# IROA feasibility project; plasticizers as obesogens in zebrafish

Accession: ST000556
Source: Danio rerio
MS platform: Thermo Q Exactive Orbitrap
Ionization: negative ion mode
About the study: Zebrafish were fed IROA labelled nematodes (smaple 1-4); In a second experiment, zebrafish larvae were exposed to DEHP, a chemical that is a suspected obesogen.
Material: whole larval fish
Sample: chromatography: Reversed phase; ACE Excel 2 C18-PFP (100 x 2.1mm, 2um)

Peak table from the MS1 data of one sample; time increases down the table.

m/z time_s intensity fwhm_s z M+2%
109.041 954 5.5e4 2 - -
130.041 954 5.1e4 7 1 -
120.057 954 4.8e4 41 - -
157.052 954 3.2e4 62 - -
148.052 954 2.0e4 1 - -
801.545 955 2.3e4 95 - -
825.553 956 3.2e4 8 - -
92.007 957 5.2e4 17 - -
774.525 957 2.4e4 3 1 -
800.545 957 5.0e4 96 - -
91.030 959 2.6e4 59 - -
92.025 959 8.8e4 9 - -
457.184 959 5.0e4 5 1 -
825.554 961 5.2e4 3 - -
825.543 961 4.9e4 3 - -
92.025 963 8.8e4 1 - -
774.533 963 2.9e4 31 - -
92.007 964 5.2e4 8 - -
253.217 965 4.7e4 3 1 -
365.246 965 2.3e4 4 - -
375.275 965 1.8e4 4 1 -
124.051 966 2.6e4 10 - -
134.036 970 2.6e4 37 - -
145.052 971 4.1e4 7 - -
136.051 971 3.5e4 15 - -
386.197 971 4.5e4 3 1 -
426.923 972 2.0e4 130 - -
523.155 973 3.1e4 5 - -
279.233 974 3.8e4 3 1 -
92.007 975 4.7e4 6 - -
147.067 976 1.9e4 1 - -
92.007 980 4.8e4 8 - -
131.036 980 4.5e4 21 - -
122.036 980 3.2e4 10 - -
132.057 980 3.0e4 11 - -
163.063 980 2.7e4 7 - -
121.052 980 2.7e4 12 - -
90.009 980 2.3e4 1 - -
108.020 980 2.0e4 11 - -
107.036 980 7.7e4 43 - -
